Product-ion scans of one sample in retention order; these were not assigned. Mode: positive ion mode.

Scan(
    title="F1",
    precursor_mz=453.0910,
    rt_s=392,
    mz=np.array([149.0234, 171.0060, 207.0650, 208.0652, 208.0735, 229.0475, 230.0500, 265.1087]),
    y=np.array([45, 13, 64, 2, 2, 100, 7, 2])
)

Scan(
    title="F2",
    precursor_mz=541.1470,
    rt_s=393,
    mz=np.array([149.0242, 207.0702, 229.0477, 229.0636, 230.0549, 247.1118, 265.1059, 266.1328, 279.1900, 295.1177, 296.2528, 304.1656, 317.1030, 318.1096, 335.1084, 349.1860, 359.0849, 367.1080, 405.2107, 406.3159, 421.1071, 421.1218]),
    y=np.array([15, 27, 100, 14, 5, 4, 12, 9, 3, 5, 8, 3, 3, 6, 4, 3, 5, 3, 4, 4, 6, 4])
)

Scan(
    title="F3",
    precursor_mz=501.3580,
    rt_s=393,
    mz=np.array([114.0925, 149.0199, 207.0716, 228.1703, 229.0475, 268.2267, 274.8666, 292.1783, 292.2233, 296.2536, 310.1863, 318.2197, 331.1189, 354.2038, 364.1809, 390.0884, 398.8462, 403.1076, 409.8339, 413.1317, 417.8481, 461.1393]),
    y=np.array([49, 17, 20, 29, 100, 13, 15, 15, 13, 15, 12, 12, 29, 17, 14, 16, 22, 71, 14, 15, 17, 27])
)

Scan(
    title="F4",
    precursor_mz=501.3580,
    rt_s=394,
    mz=np.array([100.1185, 114.0965, 149.0216, 155.1319, 197.0550, 207.0706, 217.0968, 228.1582, 229.0451, 229.0528, 230.0518, 266.2112, 331.1122, 352.0901, 403.0915, 403.1112, 405.3276, 413.1278, 443.2252, 444.1600, 461.1480, 464.3316]),
    y=np.array([12, 23, 33, 10, 19, 36, 13, 12, 100, 35, 12, 18, 18, 10, 17, 26, 10, 25, 17, 11, 31, 20])
)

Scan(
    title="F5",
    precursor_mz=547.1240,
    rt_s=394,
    mz=np.array([149.0241, 149.0341, 157.0510, 207.0660, 208.0689, 297.0413, 355.0836, 356.0855, 413.1236, 414.1267]),
    y=np.array([24, 6, 4, 100, 6, 3, 12, 3, 17, 3])
)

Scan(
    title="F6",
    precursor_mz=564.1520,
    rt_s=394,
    mz=np.array([149.0249, 157.0529, 175.0616, 207.0665, 208.0724, 265.1059, 266.1372, 297.0446, 355.0832, 381.1198, 413.1122, 413.1274, 414.1266, 424.2213]),
    y=np.array([21, 3, 4, 100, 12, 3, 2, 3, 10, 6, 5, 19, 6, 2])
)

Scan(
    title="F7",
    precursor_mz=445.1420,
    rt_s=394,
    mz=np.array([100.1082, 137.0782, 151.0291, 151.0801, 196.1841, 207.0628, 209.1700, 247.0543, 247.0664, 253.1936, 265.1096, 266.1181, 282.1979, 305.1000, 318.8991, 387.1457, 399.1684, 405.1864, 409.2589, 411.2201, 416.2152, 436.2374]),
    y=np.array([4, 6, 4, 6, 6, 18, 8, 6, 5, 6, 100, 7, 4, 32, 4, 4, 5, 6, 4, 5, 4, 6])
)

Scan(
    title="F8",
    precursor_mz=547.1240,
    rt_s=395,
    mz=np.array([149.0251, 207.0661, 208.0691, 297.0405, 297.0517, 355.0781, 355.0943, 413.1161, 413.1307, 414.1300]),
    y=np.array([30, 100, 11, 2, 2, 9, 5, 8, 14, 3])
)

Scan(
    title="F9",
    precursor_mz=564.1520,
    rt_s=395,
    mz=np.array([149.0251, 157.0517, 207.0661, 208.0699, 355.0811, 356.0932, 363.1065, 381.1179, 413.1228, 414.1279, 530.2323]),
    y=np.array([12, 2, 100, 11, 12, 2, 3, 4, 13, 6, 2])
)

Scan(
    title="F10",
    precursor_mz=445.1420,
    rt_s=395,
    mz=np.array([100.1143, 105.0389, 149.0214, 205.0578, 207.0639, 207.0765, 213.0866, 221.1122, 226.1460, 247.0581, 260.1419, 265.1066, 265.1425, 266.1127, 305.1020, 305.7783, 363.0414, 387.1222, 387.1396, 387.1918, 388.1317, 405.0471]),
    y=np.array([6, 7, 15, 12, 9, 7, 7, 9, 9, 10, 7, 100, 6, 38, 44, 19, 10, 9, 12, 8, 9, 7])
)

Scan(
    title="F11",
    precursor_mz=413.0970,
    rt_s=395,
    mz=np.array([149.0234, 150.0293, 189.0557, 207.0657, 208.0688, 265.1083, 297.0405]),
    y=np.array([100, 4, 16, 42, 3, 4, 7])
)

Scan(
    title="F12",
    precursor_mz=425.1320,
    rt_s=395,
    mz=np.array([114.0921, 115.0921, 137.0667, 149.0948, 163.0149, 166.1233, 178.9670, 183.1270, 195.1437, 201.1036, 209.1761, 219.1014, 219.1270, 223.0895, 247.0607, 277.2399, 280.1349, 351.2878, 367.1163, 385.1258, 407.2431, 408.2681]),
    y=np.array([51, 17, 27, 23, 29, 23, 25, 25, 33, 18, 45, 100, 19, 18, 23, 42, 20, 24, 33, 31, 27, 19])
)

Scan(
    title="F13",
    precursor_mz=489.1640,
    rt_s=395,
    mz=np.array([149.0242, 208.0492, 209.1539, 210.1875, 265.1098, 268.2092, 269.2225, 303.7400, 309.2866, 309.3003, 310.2859, 310.2994, 312.1262, 323.2390, 429.3435, 443.2375, 452.2251, 460.2410, 460.7410, 471.3257, 480.2778, 480.7605]),
    y=np.array([26, 17, 20, 22, 39, 18, 20, 30, 100, 77, 19, 87, 22, 19, 19, 18, 18, 34, 47, 19, 67, 27])
)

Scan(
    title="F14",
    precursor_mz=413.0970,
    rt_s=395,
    mz=np.array([121.0294, 149.0239, 150.0280, 189.0556, 207.0657, 208.0706, 265.1080]),
    y=np.array([3, 100, 5, 13, 45, 3, 5])
)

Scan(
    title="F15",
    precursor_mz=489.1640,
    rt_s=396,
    mz=np.array([114.0962, 205.0500, 207.0646, 221.0859, 227.2212, 229.0725, 261.0971, 265.1173, 266.2138, 291.0880, 305.1075, 309.2906, 309.3132, 336.2210, 354.2885, 365.1690, 444.2052, 447.2246, 460.7532, 472.3253, 480.2639, 489.1697]),
    y=np.array([49, 19, 17, 24, 23, 33, 21, 18, 19, 17, 15, 100, 20, 14, 13, 14, 17, 13, 13, 16, 31, 22])
)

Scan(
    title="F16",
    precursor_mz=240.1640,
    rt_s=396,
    mz=np.array([69.0657, 79.0570, 88.0719, 88.0780, 91.0563, 107.0866, 109.0985, 121.1012, 129.0720, 144.0755, 159.0244, 169.1064, 185.1344, 198.1284, 200.2041, 200.9811, 209.1138, 211.1176, 211.1359, 213.1270, 224.1113, 225.1572]),
    y=np.array([16, 10, 17, 11, 22, 35, 27, 23, 15, 11, 28, 14, 10, 17, 100, 15, 11, 14, 19, 12, 27, 19])
)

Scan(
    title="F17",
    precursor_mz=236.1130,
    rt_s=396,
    mz=np.array([81.0665, 147.0796, 174.1018, 195.1685, 206.1012, 208.1163, 219.0822, 220.1126, 221.1205, 222.1230, 234.1258]),
    y=np.array([2, 4, 2, 3, 5, 2, 2, 20, 100, 21, 7])
)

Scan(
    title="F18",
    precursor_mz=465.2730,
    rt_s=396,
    mz=np.array([138.0642, 204.1255, 207.0676, 267.1758, 282.2444, 283.2462, 302.2267, 448.1579]),
    y=np.array([3, 2, 5, 2, 100, 14, 2, 3])
)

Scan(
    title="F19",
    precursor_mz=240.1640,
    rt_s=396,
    mz=np.array([79.0548, 79.0624, 81.0701, 86.0647, 88.0727, 88.0804, 95.0892, 97.0648, 102.0933, 134.0355, 138.1215, 143.0959, 158.1529, 182.1068, 196.1122, 197.1190, 200.1969, 200.2084, 210.1300, 211.1350, 224.1432, 225.1189]),
    y=np.array([21, 14, 13, 10, 32, 21, 20, 14, 20, 10, 11, 18, 13, 17, 12, 13, 100, 56, 48, 14, 21, 27])
)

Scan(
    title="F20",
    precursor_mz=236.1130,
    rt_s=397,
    mz=np.array([77.0456, 165.0790, 191.0840, 206.0965, 220.1123, 221.1222, 222.1250, 222.1366]),
    y=np.array([3, 4, 5, 6, 20, 100, 12, 7])
)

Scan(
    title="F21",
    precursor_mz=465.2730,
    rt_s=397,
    mz=np.array([189.0701, 199.0394, 207.0657, 215.0564, 265.1049, 279.0889, 279.1244, 282.2392, 282.2514, 283.2452, 283.2632, 299.0407, 313.1393, 317.1154, 321.9644, 334.9261, 349.1344, 354.1860, 365.0847, 365.1046, 447.2208, 465.2737]),
    y=np.array([4, 4, 9, 4, 4, 4, 4, 57, 100, 15, 9, 6, 5, 6, 4, 5, 5, 5, 4, 6, 4, 25])
)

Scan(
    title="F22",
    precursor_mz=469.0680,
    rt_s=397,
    mz=np.array([114.0941, 143.1068, 162.1234, 182.1104, 182.1194, 187.0021, 191.1056, 196.1747, 199.1588, 207.0645, 213.1974, 228.1615, 241.2003, 254.2111, 265.1056, 265.2235, 268.9698, 283.2356, 291.1305, 305.0915, 367.1505, 451.1072]),
    y=np.array([34, 9, 6, 8, 17, 100, 6, 8, 7, 7, 8, 20, 6, 12, 15, 8, 7, 11, 6, 10, 7, 8])
)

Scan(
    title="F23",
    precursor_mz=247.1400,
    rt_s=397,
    mz=np.array([84.0418, 99.0800, 107.0506, 114.9704, 115.0555, 116.0577, 116.0644, 117.0659, 123.0888, 124.0867, 138.0514, 141.0592, 142.0828, 156.0858, 165.1116, 178.0960, 189.0600, 206.0692, 217.0877, 218.0939, 218.1051, 233.1221]),
    y=np.array([19, 21, 23, 22, 64, 17, 21, 30, 17, 61, 17, 19, 20, 68, 18, 24, 75, 22, 20, 100, 23, 78])
)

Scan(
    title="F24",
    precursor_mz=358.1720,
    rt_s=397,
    mz=np.array([96.0447, 96.0506, 122.0584, 123.0466, 150.0914, 178.1212, 181.0809, 185.0833, 202.1010, 220.0968, 230.1221, 241.1446, 248.1292, 256.2278, 258.1104, 258.1266, 276.1237, 276.1956, 276.2137, 277.2016, 340.2320, 341.2005]),
    y=np.array([27, 17, 11, 20, 16, 15, 12, 12, 13, 27, 11, 14, 14, 24, 13, 11, 99, 100, 23, 27, 12, 21])
)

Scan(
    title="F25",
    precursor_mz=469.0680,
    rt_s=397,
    mz=np.array([96.0824, 99.0459, 105.0341, 114.0914, 149.0254, 182.1307, 187.0026, 205.0486, 207.0751, 209.1675, 210.1496, 265.1124, 265.2268, 266.2104, 279.2155, 287.1824, 296.2457, 378.3222, 379.3223, 388.2000, 397.3105, 452.3491]),
    y=np.array([13, 15, 11, 76, 17, 14, 100, 12, 18, 22, 15, 58, 14, 32, 12, 20, 18, 15, 14, 16, 22, 13])
)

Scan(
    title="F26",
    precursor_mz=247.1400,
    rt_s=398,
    mz=np.array([67.0627, 104.0317, 105.0764, 115.0530, 122.0347, 124.0814, 124.0905, 126.0619, 129.0678, 135.1111, 143.0949, 143.1261, 149.0230, 156.0772, 163.1145, 189.0507, 189.0581, 191.1017, 216.0986, 218.0916, 218.1025, 233.1258]),
    y=np.array([37, 22, 26, 46, 19, 45, 100, 38, 25, 23, 19, 24, 30, 19, 19, 26, 33, 18, 21, 36, 68, 50])
)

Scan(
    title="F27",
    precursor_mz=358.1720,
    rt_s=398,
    mz=np.array([96.0440, 96.0512, 122.0590, 123.0524, 135.0988, 150.0875, 150.0974, 151.1055, 152.1014, 178.0940, 180.0773, 181.0915, 187.1490, 202.0837, 220.0973, 230.1156, 256.2357, 276.1229, 276.1928, 277.1317, 277.1976, 315.2470]),
    y=np.array([20, 13, 39, 15, 14, 11, 25, 18, 11, 17, 20, 12, 11, 19, 23, 19, 20, 100, 26, 16, 13, 12])
)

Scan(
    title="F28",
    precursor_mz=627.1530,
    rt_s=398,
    mz=np.array([149.0226, 171.0093, 203.0980, 207.0678, 221.0993, 229.0473, 247.0722, 249.1111, 264.2039, 265.1104, 363.0660, 403.1023, 413.1330, 421.1110, 442.8384, 453.1106, 453.1315, 454.1333, 480.1640, 501.3378, 511.1548, 546.3436]),
    y=np.array([18, 9, 7, 21, 8, 100, 5, 5, 5, 44, 6, 19, 18, 7, 9, 18, 6, 7, 7, 10, 13, 5])
)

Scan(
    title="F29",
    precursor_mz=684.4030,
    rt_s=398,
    mz=np.array([87.0441, 121.0645, 121.0734, 133.0847, 133.0947, 165.0918, 177.1101, 177.1177, 209.1216, 237.1942, 265.1136, 297.1745, 393.1986, 465.1920, 477.8206, 490.5289, 549.7372, 601.9290, 606.3916, 667.3907, 676.2330, 676.5219]),
    y=np.array([21, 66, 21, 100, 48, 68, 65, 65, 39, 23, 20, 31, 47, 25, 27, 22, 30, 49, 24, 57, 26, 24])
)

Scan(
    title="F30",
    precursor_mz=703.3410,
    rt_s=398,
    mz=np.array([89.0601, 99.0464, 215.0900, 228.1708, 264.1985, 357.2458, 373.1457, 378.2075, 396.1849, 467.8559, 495.1502, 505.3408, 549.2082, 554.3195, 591.1506, 598.3199, 630.9657, 685.8435, 686.3458, 689.0095, 698.8467, 703.3508]),
    y=np.array([2, 2, 1, 2, 1, 2, 4, 1, 1, 2, 1, 1, 2, 3, 2, 1, 2, 1, 1, 1, 3, 100])
)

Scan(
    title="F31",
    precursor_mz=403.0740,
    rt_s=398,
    mz=np.array([99.0501, 112.1137, 138.1329, 149.0208, 149.0314, 171.0018, 171.0139, 177.1498, 179.0911, 181.0607, 207.0636, 229.0499, 253.0847, 271.1831, 283.1504, 292.1269, 304.0811, 306.1131, 336.1164, 360.2062, 363.2263, 385.1857]),
    y=np.array([23, 27, 43, 73, 24, 23, 23, 25, 27, 25, 100, 94, 62, 27, 70, 24, 24, 51, 23, 36, 27, 36])
)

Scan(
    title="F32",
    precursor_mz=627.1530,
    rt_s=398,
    mz=np.array([133.0945, 149.0240, 207.0573, 207.0686, 229.0498, 231.1182, 265.1109, 305.0960, 355.0868, 401.9924, 403.0881, 403.1088, 421.1089, 427.1568, 429.9936, 453.1054, 453.1242, 461.1421, 479.1538, 610.7076, 619.7426, 621.3661]),
    y=np.array([6, 10, 18, 20, 100, 8, 48, 5, 6, 4, 8, 14, 6, 4, 7, 8, 7, 4, 8, 5, 7, 4])
)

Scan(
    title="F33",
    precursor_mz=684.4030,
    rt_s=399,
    mz=np.array([121.0564, 121.0625, 134.1001, 172.1037, 193.1265, 207.0662, 251.1053, 271.9734, 293.1678, 332.2410, 373.1516, 376.1441, 389.1750, 421.9889, 443.1215, 461.1465, 533.2402, 565.7762, 604.7122, 612.5513, 630.3295, 667.4273]),
    y=np.array([33, 84, 33, 35, 56, 77, 40, 38, 35, 43, 42, 39, 42, 83, 36, 32, 32, 53, 32, 37, 32, 100])
)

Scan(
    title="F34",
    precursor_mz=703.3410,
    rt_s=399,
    mz=np.array([187.0767, 193.0830, 297.1591, 385.1608, 406.2009, 410.3103, 415.2050, 484.1051, 508.1513, 522.2255, 548.3608, 563.5212, 569.6651, 648.4805, 657.4180, 662.2604, 667.3529, 685.2074, 686.4984, 692.4044, 698.4727, 698.5000]),
    y=np.array([47, 56, 46, 51, 60, 46, 60, 47, 79, 51, 51, 46, 64, 47, 70, 47, 100, 53, 71, 46, 80, 47])
)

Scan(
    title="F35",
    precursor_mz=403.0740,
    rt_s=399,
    mz=np.array([102.9547, 133.0922, 149.0252, 160.1198, 166.1213, 171.0048, 192.1099, 195.0892, 206.0862, 207.0650, 207.0745, 216.0970, 222.1119, 229.0449, 229.0562, 237.0692, 279.2147, 297.1097, 298.1078, 321.1551, 324.2811, 349.0519]),
    y=np.array([27, 39, 65, 26, 29, 33, 53, 24, 32, 65, 29, 25, 26, 100, 60, 39, 29, 59, 33, 30, 28, 25])
)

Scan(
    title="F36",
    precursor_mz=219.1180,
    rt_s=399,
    mz=np.array([77.0367, 77.0404, 80.9958, 92.0494, 94.0596, 94.0673, 105.0355, 107.0793, 129.0687, 134.1035, 137.0674, 137.0752, 139.0130, 143.0740, 145.1025, 147.0603, 149.1259, 159.1096, 190.1393, 203.0865, 204.1001, 205.1102]),
    y=np.array([10, 22, 6, 26, 20, 100, 6, 20, 10, 7, 18, 9, 8, 7, 12, 7, 15, 8, 6, 6, 9, 7])
)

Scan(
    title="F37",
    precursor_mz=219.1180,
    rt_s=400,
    mz=np.array([77.0402, 81.0233, 89.0421, 91.0560, 94.0673, 103.0351, 118.0416, 119.0886, 120.0440, 120.0797, 135.0750, 137.0523, 137.0695, 137.0786, 141.0099, 148.0605, 162.0954, 176.0479, 176.0824, 201.0447, 204.0883, 204.1523]),
    y=np.array([10, 5, 9, 5, 100, 6, 9, 5, 6, 10, 7, 7, 10, 10, 16, 8, 5, 7, 5, 11, 15, 6])
)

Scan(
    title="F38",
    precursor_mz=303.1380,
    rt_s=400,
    mz=np.array([95.0538, 105.0781, 137.0215, 145.0644, 145.1036, 147.1033, 149.0132, 159.1187, 160.9873, 172.1016, 172.1313, 185.0624, 193.1437, 199.1237, 214.0428, 216.1771, 220.1260, 221.0854, 221.0943, 225.0174, 245.1599, 285.1604]),
    y=np.array([100, 40, 30, 93, 53, 33, 33, 73, 46, 46, 32, 35, 33, 36, 32, 70, 31, 48, 54, 40, 55, 31])
)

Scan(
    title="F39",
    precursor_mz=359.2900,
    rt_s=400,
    mz=np.array([204.1022, 240.2326, 241.2366, 250.1448, 278.1389]),
    y=np.array([2, 100, 13, 2, 15])
)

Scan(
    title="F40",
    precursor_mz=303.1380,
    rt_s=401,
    mz=np.array([93.0754, 125.0998, 128.0621, 129.0765, 137.0674, 145.0652, 145.0724, 148.9670, 149.0267, 149.0323, 162.0930, 177.0788, 199.1175, 199.1488, 204.1034, 206.1472, 215.1188, 220.1472, 229.1082, 241.1107, 242.2119, 286.2516]),
    y=np.array([32, 27, 43, 28, 28, 85, 100, 50, 49, 49, 34, 66, 34, 44, 33, 28, 78, 28, 48, 27, 38, 35])
)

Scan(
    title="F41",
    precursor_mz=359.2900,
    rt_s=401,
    mz=np.array([204.1026, 240.2325, 241.2370, 278.1389]),
    y=np.array([3, 100, 13, 20])
)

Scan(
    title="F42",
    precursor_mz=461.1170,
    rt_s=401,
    mz=np.array([114.0912, 122.1080, 149.0243, 197.0446, 207.0662, 229.0496, 239.0146, 247.1014, 265.1084, 266.1169, 273.0779, 313.1639, 319.2516, 325.7790, 342.2516, 380.0659, 389.2502, 390.2630, 403.0954, 403.1083, 436.3139, 452.3747]),
    y=np.array([6, 5, 9, 5, 42, 12, 4, 5, 100, 5, 4, 11, 6, 4, 4, 5, 33, 7, 13, 4, 4, 6])
)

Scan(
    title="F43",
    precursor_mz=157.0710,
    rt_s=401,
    mz=np.array([72.9459, 115.0562, 116.0603, 128.0618, 129.0684, 141.0704, 142.0775, 143.0871]),
    y=np.array([3, 27, 4, 8, 3, 100, 55, 3])
)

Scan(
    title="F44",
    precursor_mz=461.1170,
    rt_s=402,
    mz=np.array([83.0848, 114.0898, 149.0196, 149.9623, 189.0590, 207.0660, 223.1388, 236.9366, 255.0938, 265.1124, 266.1116, 288.1619, 296.7554, 329.0430, 364.2712, 389.2451, 389.2623, 390.2458, 403.1002, 417.2282, 421.1882, 448.3432]),
    y=np.array([25, 14, 13, 12, 13, 59, 15, 20, 13, 100, 17, 19, 21, 18, 11, 85, 66, 24, 13, 12, 13, 13])
)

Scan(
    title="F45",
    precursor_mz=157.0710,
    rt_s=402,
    mz=np.array([115.0547, 128.0638, 141.0705, 142.0789, 143.0766]),
    y=np.array([21, 4, 100, 52, 2])
)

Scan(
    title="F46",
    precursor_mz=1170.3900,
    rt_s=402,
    mz=np.array([385.1267, 407.0987, 407.1159, 791.2321, 791.7314, 791.7559, 792.2330, 792.7333, 972.2997, 972.8026, 980.2870, 980.7900, 981.2823, 981.7856, 982.2800, 982.3098]),
    y=np.array([2, 2, 11, 100, 41, 10, 32, 8, 3, 4, 10, 30, 19, 17, 4, 2])
)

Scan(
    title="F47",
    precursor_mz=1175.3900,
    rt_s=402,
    mz=np.array([401.1024, 407.1119, 791.2444, 796.2156, 796.7213, 797.2109, 803.2031, 984.7993, 985.2992, 985.7913, 986.2911]),
    y=np.array([29, 100, 48, 49, 47, 32, 24, 23, 34, 37, 19])
)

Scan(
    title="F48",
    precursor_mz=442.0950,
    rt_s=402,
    mz=np.array([114.0837, 117.0881, 122.0991, 126.9692, 176.1449, 195.0288, 209.0530, 229.0830, 236.9409, 237.9458, 263.1817, 277.2237, 284.1930, 292.9496, 319.0100, 319.0271, 337.0388, 353.2207, 378.2263, 384.1443, 386.3132, 407.2675]),
    y=np.array([15, 40, 10, 12, 16, 12, 14, 14, 100, 12, 14, 34, 10, 10, 29, 28, 17, 17, 11, 16, 32, 17])
)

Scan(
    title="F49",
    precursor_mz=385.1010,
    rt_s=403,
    mz=np.array([105.0331, 107.0929, 123.0017, 137.0269, 138.1289, 145.0976, 149.0247, 166.1205, 166.1288, 202.9618, 202.9710, 203.9727, 213.0982, 220.9764, 221.9789, 268.0612, 270.0219, 304.1182, 304.1928, 357.1776, 367.2753, 368.2060]),
    y=np.array([3, 5, 5, 3, 6, 3, 3, 6, 7, 100, 28, 7, 3, 76, 5, 3, 3, 4, 4, 5, 3, 3])
)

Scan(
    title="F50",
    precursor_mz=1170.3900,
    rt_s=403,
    mz=np.array([407.1042, 407.1149, 791.2313, 791.7363, 792.2377, 792.7289, 808.2109, 972.2902, 972.7980, 980.2820, 980.7824, 981.2880, 981.7812, 982.2875]),
    y=np.array([4, 11, 100, 42, 32, 6, 2, 2, 4, 12, 27, 36, 14, 4])
)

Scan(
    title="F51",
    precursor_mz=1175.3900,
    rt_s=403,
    mz=np.array([401.1038, 407.1111, 788.2252, 791.2286, 796.7117, 797.2123, 984.7888, 985.3044, 985.7842]),
    y=np.array([54, 80, 35, 100, 52, 34, 35, 67, 48])
)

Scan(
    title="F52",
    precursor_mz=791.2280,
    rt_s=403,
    mz=np.array([407.1115, 408.1137, 408.1290, 791.2363]),
    y=np.array([100, 9, 2, 38])
)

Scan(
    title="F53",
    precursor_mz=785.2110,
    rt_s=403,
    mz=np.array([202.9720, 385.1342, 394.8964, 401.2606, 407.1238, 408.1221, 412.9171, 423.0739, 423.0908, 424.0889, 438.8890, 494.9889, 512.2607, 538.9816, 603.0359, 605.6840, 621.0620, 622.0555, 665.8007, 703.1396, 704.1418, 785.2174]),
    y=np.array([1, 1, 1, 1, 1, 1, 1, 1, 1, 1, 1, 1, 1, 3, 1, 1, 10, 3, 1, 29, 7, 100])
)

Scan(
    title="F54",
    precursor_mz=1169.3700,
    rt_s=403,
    mz=np.array([385.1459, 407.1173, 702.3056, 780.7275, 781.7454, 785.2141, 788.2177, 789.2377, 789.7106, 791.2344, 791.7375, 791.7647, 792.2404, 807.2104, 972.3016, 972.7928, 980.2899, 980.7878, 981.2590, 981.2934, 981.7988]),
    y=np.array([5, 10, 2, 4, 2, 4, 2, 3, 3, 100, 20, 5, 7, 5, 2, 2, 37, 40, 4, 14, 4])
)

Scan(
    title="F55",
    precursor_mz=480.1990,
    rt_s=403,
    mz=np.array([98.0267, 136.0921, 149.0218, 149.0291, 150.0262, 153.1399, 170.1156, 171.1329, 180.1038, 189.0594, 207.0661, 208.0675, 208.0798, 228.1616, 247.1035, 256.1501, 256.1715, 257.1552, 265.1082, 266.1150, 462.2171, 463.2265]),
    y=np.array([10, 5, 36, 13, 6, 5, 8, 12, 16, 8, 98, 6, 5, 7, 9, 32, 10, 7, 100, 8, 7, 9])
)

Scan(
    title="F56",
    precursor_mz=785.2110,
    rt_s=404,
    mz=np.array([394.9045, 407.1122, 412.9179, 423.0823, 423.1002, 452.0029, 503.0050, 533.0833, 538.9872, 577.0637, 591.4949, 603.0475, 621.0592, 622.0730, 648.7993, 664.1285, 665.4586, 703.1370, 703.1688, 704.1499, 744.1851, 785.2153]),
    y=np.array([1, 1, 1, 2, 1, 1, 1, 1, 5, 1, 1, 2, 10, 2, 1, 1, 1, 21, 4, 7, 1, 100])
)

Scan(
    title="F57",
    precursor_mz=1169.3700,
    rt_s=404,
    mz=np.array([385.1360, 397.1687, 407.1133, 423.0909, 697.1542, 789.2133, 790.2240, 791.2358, 791.7201, 791.7487, 792.2235, 792.2484, 807.2123, 967.3079, 972.3106, 980.2823, 980.7990, 981.2853, 981.3242, 989.7648, 1129.2932, 1129.3993]),
    y=np.array([7, 3, 5, 2, 3, 3, 5, 100, 10, 19, 8, 5, 4, 3, 4, 42, 29, 14, 8, 4, 7, 3])
)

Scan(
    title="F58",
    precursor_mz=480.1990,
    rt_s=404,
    mz=np.array([98.0281, 98.1001, 149.0238, 156.1022, 170.1270, 180.1010, 180.1085, 189.0551, 198.1164, 207.0649, 207.0771, 208.0701, 228.1638, 230.1145, 256.1551, 256.1667, 265.1099, 266.1087, 337.1899, 388.2856, 462.2057, 463.2272]),
    y=np.array([6, 6, 31, 8, 10, 14, 9, 19, 8, 38, 25, 8, 6, 5, 17, 6, 100, 15, 5, 5, 5, 4])
)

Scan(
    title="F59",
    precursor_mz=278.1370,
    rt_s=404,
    mz=np.array([136.0789, 150.0919, 151.0975, 178.0828, 178.0901, 201.0471, 218.1512, 232.1713, 260.1667]),
    y=np.array([4, 100, 4, 3, 8, 95, 3, 8, 8])
)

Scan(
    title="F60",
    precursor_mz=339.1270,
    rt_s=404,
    mz=np.array([107.0939, 119.0907, 143.0027, 158.9910, 163.0474, 167.1200, 171.9462, 189.0648, 196.1155, 197.0444, 198.8837, 203.1485, 211.1955, 223.1398, 252.2017, 253.1148, 253.1299, 254.0895, 262.1509, 299.1586, 307.1983, 322.1292]),
    y=np.array([50, 87, 40, 46, 58, 88, 46, 93, 50, 54, 42, 90, 93, 63, 43, 100, 43, 46, 47, 93, 46, 42])
)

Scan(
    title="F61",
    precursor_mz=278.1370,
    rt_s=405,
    mz=np.array([136.0761, 150.0918, 151.0965, 173.0518, 178.0864, 201.0464, 232.1741, 260.1644, 260.1763]),
    y=np.array([2, 77, 5, 2, 6, 100, 9, 6, 5])
)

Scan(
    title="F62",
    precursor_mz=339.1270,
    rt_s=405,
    mz=np.array([83.0928, 119.0897, 133.0337, 133.1031, 140.1062, 153.0933, 155.1133, 163.0359, 172.9512, 175.0831, 183.0975, 186.0933, 192.1432, 198.1374, 215.1810, 216.0811, 216.1797, 224.1630, 252.0729, 299.1596, 307.1224, 311.1727]),
    y=np.array([45, 38, 66, 59, 65, 35, 84, 100, 49, 59, 60, 47, 38, 52, 34, 40, 42, 34, 54, 73, 51, 34])
)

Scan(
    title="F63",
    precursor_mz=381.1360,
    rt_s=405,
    mz=np.array([74.1016, 81.0756, 114.0900, 127.0735, 137.0644, 149.0224, 149.0996, 184.0948, 205.1015, 207.1085, 208.0780, 208.1045, 216.0891, 217.1142, 231.1184, 254.8724, 255.0796, 277.1543, 299.2268, 307.2153, 335.1818, 335.1917]),
    y=np.array([55, 47, 50, 40, 70, 87, 40, 44, 86, 72, 53, 44, 41, 50, 57, 41, 66, 54, 43, 41, 68, 100])
)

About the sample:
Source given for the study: cover crops
Preparation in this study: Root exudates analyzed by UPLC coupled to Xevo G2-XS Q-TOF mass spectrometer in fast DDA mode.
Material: root exudate
Dataset: CoverCrop RootExudates LCMS/MS DDA
